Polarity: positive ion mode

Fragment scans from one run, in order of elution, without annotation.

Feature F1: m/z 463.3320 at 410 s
m/z 79.059, intensity 38;
m/z 91.059, intensity 69;
m/z 93.075, intensity 81;
m/z 95.090, intensity 35;
m/z 105.075, intensity 100;
m/z 107.090, intensity 40;
m/z 113.064, intensity 21;
m/z 117.075, intensity 30;
m/z 119.090, intensity 52;
m/z 121.066, intensity 24;
m/z 121.106, intensity 30;
m/z 123.087, intensity 23;
m/z 131.092, intensity 51;
m/z 133.066, intensity 21;
m/z 133.107, intensity 42;
m/z 142.082, intensity 23;
m/z 143.093, intensity 40;
m/z 145.107, intensity 87;
m/z 146.114, intensity 26;
m/z 147.122, intensity 39;
m/z 155.090, intensity 34;
m/z 157.106, intensity 42;
m/z 159.122, intensity 46;
m/z 168.098, intensity 28;
m/z 169.108, intensity 67;
m/z 171.125, intensity 69;
m/z 173.137, intensity 21;
m/z 181.107, intensity 23;
m/z 183.121, intensity 49;
m/z 185.137, intensity 78;
m/z 195.126, intensity 25;
m/z 197.141, intensity 58;
m/z 209.137, intensity 39;
m/z 213.172, intensity 21;
m/z 225.166, intensity 29;
m/z 239.184, intensity 27

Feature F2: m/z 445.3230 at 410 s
m/z 79.057, intensity 23;
m/z 81.073, intensity 23;
m/z 91.058, intensity 70;
m/z 93.075, intensity 51;
m/z 95.090, intensity 32;
m/z 105.075, intensity 84;
m/z 107.090, intensity 58;
m/z 117.078, intensity 28;
m/z 119.090, intensity 60;
m/z 129.074, intensity 34;
m/z 131.090, intensity 63;
m/z 133.105, intensity 35;
m/z 143.091, intensity 40;
m/z 144.096, intensity 24;
m/z 145.106, intensity 100;
m/z 147.121, intensity 33;
m/z 155.091, intensity 42;
m/z 157.107, intensity 44;
m/z 159.124, intensity 34;
m/z 167.091, intensity 30;
m/z 169.107, intensity 44;
m/z 171.122, intensity 53;
m/z 181.107, intensity 25;
m/z 182.114, intensity 36;
m/z 183.125, intensity 45;
m/z 185.140, intensity 22;
m/z 193.110, intensity 34;
m/z 195.128, intensity 26;
m/z 197.137, intensity 40;
m/z 207.123, intensity 23;
m/z 209.137, intensity 41;
m/z 221.146, intensity 22;
m/z 223.154, intensity 37;
m/z 235.153, intensity 32;
m/z 237.170, intensity 34;
m/z 277.201, intensity 26

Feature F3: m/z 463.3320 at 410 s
m/z 91.059, intensity 66;
m/z 93.075, intensity 61;
m/z 95.090, intensity 33;
m/z 105.074, intensity 100;
m/z 107.093, intensity 32;
m/z 109.105, intensity 23;
m/z 117.078, intensity 37;
m/z 119.091, intensity 54;
m/z 121.070, intensity 23;
m/z 121.109, intensity 19;
m/z 131.090, intensity 49;
m/z 133.105, intensity 32;
m/z 143.091, intensity 57;
m/z 145.107, intensity 89;
m/z 147.122, intensity 17;
m/z 155.091, intensity 40;
m/z 157.107, intensity 52;
m/z 159.123, intensity 37;
m/z 167.093, intensity 24;
m/z 168.103, intensity 18;
m/z 169.109, intensity 39;
m/z 171.128, intensity 34;
m/z 172.129, intensity 17;
m/z 173.139, intensity 19;
m/z 180.104, intensity 19;
m/z 181.108, intensity 19;
m/z 183.122, intensity 48;
m/z 185.140, intensity 45;
m/z 195.126, intensity 39;
m/z 197.138, intensity 46;
m/z 199.156, intensity 28;
m/z 209.139, intensity 64;
m/z 211.155, intensity 37;
m/z 221.139, intensity 18;
m/z 225.173, intensity 23;
m/z 235.157, intensity 22

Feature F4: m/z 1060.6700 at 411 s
m/z 391.280, intensity 1;
m/z 463.267, intensity 1;
m/z 594.360, intensity 3;
m/z 673.478, intensity 1;
m/z 707.449, intensity 6;
m/z 708.454, intensity 2;
m/z 709.459, intensity 1;
m/z 719.494, intensity 1;
m/z 744.508, intensity 2;
m/z 745.511, intensity 1;
m/z 816.494, intensity 6;
m/z 817.504, intensity 1;
m/z 834.516, intensity 2;
m/z 947.598, intensity 4;
m/z 948.593, intensity 2;
m/z 949.586, intensity 1;
m/z 988.692, intensity 1;
m/z 1060.680, intensity 100

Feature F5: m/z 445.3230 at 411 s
m/z 79.058, intensity 24;
m/z 91.060, intensity 61;
m/z 93.074, intensity 41;
m/z 95.090, intensity 49;
m/z 105.074, intensity 100;
m/z 107.090, intensity 47;
m/z 119.091, intensity 31;
m/z 121.073, intensity 15;
m/z 121.104, intensity 18;
m/z 128.067, intensity 16;
m/z 129.076, intensity 29;
m/z 131.090, intensity 34;
m/z 133.105, intensity 29;
m/z 143.090, intensity 47;
m/z 145.106, intensity 80;
m/z 147.121, intensity 34;
m/z 156.096, intensity 20;
m/z 157.107, intensity 54;
m/z 159.122, intensity 33;
m/z 168.098, intensity 22;
m/z 169.107, intensity 33;
m/z 171.124, intensity 30;
m/z 181.105, intensity 23;
m/z 183.123, intensity 46;
m/z 184.128, intensity 24;
m/z 185.139, intensity 27;
m/z 195.123, intensity 49;
m/z 197.137, intensity 31;
m/z 199.157, intensity 21;
m/z 207.122, intensity 17;
m/z 209.141, intensity 33;
m/z 211.152, intensity 17;
m/z 221.140, intensity 18;
m/z 223.157, intensity 19;
m/z 237.174, intensity 17;
m/z 311.209, intensity 15

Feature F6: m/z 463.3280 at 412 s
m/z 79.060, intensity 9;
m/z 81.074, intensity 11;
m/z 91.059, intensity 35;
m/z 93.074, intensity 31;
m/z 95.091, intensity 22;
m/z 105.074, intensity 52;
m/z 107.053, intensity 12;
m/z 107.091, intensity 33;
m/z 117.076, intensity 15;
m/z 119.091, intensity 27;
m/z 131.090, intensity 28;
m/z 133.106, intensity 25;
m/z 135.124, intensity 9;
m/z 141.075, intensity 12;
m/z 143.092, intensity 25;
m/z 145.107, intensity 24;
m/z 147.122, intensity 16;
m/z 155.092, intensity 14;
m/z 156.097, intensity 14;
m/z 157.108, intensity 15;
m/z 159.123, intensity 20;
m/z 169.106, intensity 11;
m/z 171.123, intensity 29;
m/z 181.112, intensity 16;
m/z 183.125, intensity 41;
m/z 185.140, intensity 17;
m/z 195.129, intensity 17;
m/z 197.139, intensity 25;
m/z 199.154, intensity 15;
m/z 209.139, intensity 13;
m/z 213.171, intensity 13;
m/z 223.156, intensity 11;
m/z 245.137, intensity 11;
m/z 251.182, intensity 11;
m/z 377.203, intensity 9;
m/z 463.321, intensity 100

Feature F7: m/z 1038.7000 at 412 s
m/z 86.101, intensity 36;
m/z 183.182, intensity 13;
m/z 199.188, intensity 52;
m/z 201.131, intensity 51;
m/z 207.184, intensity 23;
m/z 213.166, intensity 12;
m/z 227.184, intensity 87;
m/z 229.125, intensity 40;
m/z 245.194, intensity 36;
m/z 281.224, intensity 11;
m/z 296.204, intensity 17;
m/z 308.234, intensity 16;
m/z 326.247, intensity 28;
m/z 327.248, intensity 13;
m/z 328.196, intensity 58;
m/z 336.226, intensity 49;
m/z 337.230, intensity 11;
m/z 342.214, intensity 33;
m/z 354.240, intensity 100;
m/z 355.247, intensity 18;
m/z 360.231, intensity 12;
m/z 395.282, intensity 27;
m/z 396.255, intensity 11;
m/z 441.285, intensity 54;
m/z 442.288, intensity 19;
m/z 449.312, intensity 36;
m/z 455.293, intensity 15;
m/z 459.295, intensity 12;
m/z 467.326, intensity 65;
m/z 468.329, intensity 22;
m/z 485.339, intensity 23;
m/z 554.368, intensity 12;
m/z 580.418, intensity 26;
m/z 581.423, intensity 11;
m/z 685.468, intensity 43;
m/z 686.470, intensity 18

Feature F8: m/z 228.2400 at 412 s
m/z 67.060, intensity 8;
m/z 69.073, intensity 9;
m/z 70.075, intensity 6;
m/z 71.939, intensity 5;
m/z 72.049, intensity 26;
m/z 73.052, intensity 11;
m/z 77.044, intensity 11;
m/z 86.102, intensity 6;
m/z 87.069, intensity 6;
m/z 93.073, intensity 12;
m/z 95.090, intensity 6;
m/z 97.974, intensity 25;
m/z 99.902, intensity 6;
m/z 100.079, intensity 25;
m/z 102.096, intensity 38;
m/z 103.094, intensity 18;
m/z 116.111, intensity 6;
m/z 130.127, intensity 17;
m/z 143.089, intensity 6;
m/z 156.092, intensity 9;
m/z 158.160, intensity 6;
m/z 160.084, intensity 5;
m/z 169.107, intensity 5;
m/z 200.084, intensity 6;
m/z 215.094, intensity 6;
m/z 226.082, intensity 7;
m/z 228.238, intensity 100

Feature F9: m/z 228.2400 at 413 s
m/z 66.962, intensity 6;
m/z 67.059, intensity 7;
m/z 72.049, intensity 26;
m/z 79.062, intensity 15;
m/z 81.074, intensity 17;
m/z 87.065, intensity 34;
m/z 88.943, intensity 6;
m/z 91.060, intensity 7;
m/z 95.088, intensity 7;
m/z 100.083, intensity 19;
m/z 100.962, intensity 6;
m/z 102.096, intensity 13;
m/z 103.096, intensity 7;
m/z 105.075, intensity 6;
m/z 109.104, intensity 14;
m/z 114.096, intensity 6;
m/z 115.059, intensity 6;
m/z 116.112, intensity 18;
m/z 117.111, intensity 100;
m/z 117.141, intensity 8;
m/z 121.072, intensity 7;
m/z 124.094, intensity 7;
m/z 130.126, intensity 7;
m/z 152.060, intensity 7;
m/z 155.096, intensity 6;
m/z 161.041, intensity 7;
m/z 172.093, intensity 18;
m/z 173.107, intensity 8;
m/z 198.930, intensity 6;
m/z 228.239, intensity 66

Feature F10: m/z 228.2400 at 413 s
m/z 100.934, intensity 4;
m/z 102.091, intensity 4;
m/z 102.099, intensity 4;
m/z 114.953, intensity 4;
m/z 116.113, intensity 12;
m/z 116.964, intensity 4;
m/z 117.112, intensity 4;
m/z 128.067, intensity 5;
m/z 130.128, intensity 14;
m/z 142.084, intensity 4;
m/z 144.091, intensity 4;
m/z 144.147, intensity 8;
m/z 144.156, intensity 5;
m/z 165.082, intensity 4;
m/z 165.988, intensity 4;
m/z 168.094, intensity 4;
m/z 172.180, intensity 6;
m/z 184.214, intensity 7;
m/z 188.110, intensity 4;
m/z 193.908, intensity 4;
m/z 200.112, intensity 4;
m/z 204.078, intensity 4;
m/z 215.089, intensity 7;
m/z 216.107, intensity 4;
m/z 228.238, intensity 100

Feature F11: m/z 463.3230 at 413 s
m/z 79.058, intensity 5;
m/z 81.075, intensity 8;
m/z 91.060, intensity 14;
m/z 93.075, intensity 27;
m/z 95.091, intensity 6;
m/z 105.074, intensity 25;
m/z 107.089, intensity 14;
m/z 115.055, intensity 5;
m/z 117.076, intensity 10;
m/z 119.089, intensity 18;
m/z 121.105, intensity 6;
m/z 127.041, intensity 6;
m/z 129.075, intensity 8;
m/z 131.090, intensity 14;
m/z 133.106, intensity 15;
m/z 143.090, intensity 19;
m/z 144.100, intensity 7;
m/z 145.106, intensity 16;
m/z 147.122, intensity 5;
m/z 155.091, intensity 7;
m/z 157.106, intensity 14;
m/z 159.124, intensity 11;
m/z 169.113, intensity 6;
m/z 171.123, intensity 11;
m/z 173.139, intensity 7;
m/z 181.108, intensity 6;
m/z 182.111, intensity 7;
m/z 183.122, intensity 11;
m/z 185.140, intensity 11;
m/z 195.127, intensity 10;
m/z 197.142, intensity 9;
m/z 209.140, intensity 6;
m/z 223.159, intensity 5;
m/z 225.173, intensity 7;
m/z 377.204, intensity 6;
m/z 463.316, intensity 100

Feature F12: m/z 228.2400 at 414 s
m/z 69.073, intensity 16;
m/z 71.091, intensity 12;
m/z 72.048, intensity 22;
m/z 77.042, intensity 30;
m/z 79.058, intensity 8;
m/z 81.075, intensity 8;
m/z 83.086, intensity 7;
m/z 87.075, intensity 28;
m/z 91.063, intensity 9;
m/z 97.974, intensity 10;
m/z 99.020, intensity 8;
m/z 100.082, intensity 9;
m/z 102.093, intensity 9;
m/z 114.095, intensity 21;
m/z 116.112, intensity 100;
m/z 117.069, intensity 7;
m/z 117.115, intensity 9;
m/z 119.079, intensity 8;
m/z 130.065, intensity 10;
m/z 130.126, intensity 8;
m/z 142.003, intensity 7;
m/z 143.094, intensity 7;
m/z 148.091, intensity 8;
m/z 157.109, intensity 9;
m/z 158.100, intensity 8;
m/z 158.111, intensity 7;
m/z 158.169, intensity 15;
m/z 161.045, intensity 8;
m/z 170.018, intensity 13;
m/z 183.126, intensity 9
